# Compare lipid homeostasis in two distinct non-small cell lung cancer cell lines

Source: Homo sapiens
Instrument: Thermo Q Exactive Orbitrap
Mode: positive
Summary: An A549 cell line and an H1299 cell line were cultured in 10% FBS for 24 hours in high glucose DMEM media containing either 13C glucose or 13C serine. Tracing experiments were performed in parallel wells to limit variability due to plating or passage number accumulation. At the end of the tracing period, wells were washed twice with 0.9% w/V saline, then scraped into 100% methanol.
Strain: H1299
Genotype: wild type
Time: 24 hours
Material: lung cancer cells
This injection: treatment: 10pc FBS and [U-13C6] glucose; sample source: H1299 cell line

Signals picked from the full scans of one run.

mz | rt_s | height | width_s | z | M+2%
857.579 | 762 | 3.0e6 | 6 | 1 | 16
694.602 | 762 | 2.2e6 | 5 | 1 | -
708.648 | 762 | 9.1e5 | 5 | 1 | 77
732.674 | 762 | 5.2e5 | 9 | - | -
700.622 | 763 | 3.2e6 | 5 | 1 | 55
520.508 | 763 | 2.9e6 | 5 | 1 | 9
753.583 | 763 | 1.6e6 | 6 | - | -
692.595 | 763 | 1.3e6 | 5 | 1 | -
687.578 | 763 | 8.0e5 | 6 | - | -
530.542 | 763 | 7.4e5 | 5 | 1 | -
528.535 | 763 | 7.4e5 | 5 | 1 | -
1210.812 | 763 | 5.6e5 | 4 | 1 | -
546.546 | 763 | 3.3e5 | 5 | - | -
679.549 | 763 | 3.2e5 | 7 | - | -
752.580 | 763 | 1.2e6 | 6 | - | -
712.661 | 763 | 5.3e5 | 4 | - | -
548.552 | 763 | 4.5e5 | 4 | - | -
1420.144 | 763 | 3.2e5 | 4 | - | -
757.596 | 764 | 2.7e6 | 6 | 1 | 82
755.590 | 764 | 2.4e6 | 6 | - | -
756.593 | 764 | 2.0e6 | 6 | - | -
754.586 | 764 | 1.7e6 | 6 | - | -
998.288 | 764 | 1.5e6 | 5 | 1 | -
538.519 | 764 | 1.5e6 | 6 | 1 | -
746.560 | 764 | 1.4e6 | 11 | - | -
761.610 | 764 | 1.2e6 | 6 | 1 | 27
1001.286 | 764 | 8.7e5 | 5 | 1 | -
822.616 | 764 | 7.9e5 | 7 | - | -
653.550 | 764 | 6.1e5 | 7 | - | -
740.613 | 764 | 5.4e5 | 5 | - | -
829.609 | 764 | 5.0e5 | 9 | 1 | -
787.577 | 765 | 1.5e6 | 6 | - | -
641.550 | 765 | 5.8e5 | 6 | 1 | -
802.536 | 765 | 5.6e5 | 7 | 1 | -
876.640 | 765 | 5.2e5 | 5 | - | -
775.616 | 765 | 3.5e5 | 10 | - | -
786.573 | 765 | 1.8e6 | 6 | - | -
823.620 | 765 | 9.5e5 | 6 | - | -
751.596 | 765 | 9.1e5 | 4 | 1 | 77
826.599 | 765 | 8.8e5 | 8 | 1 | 83
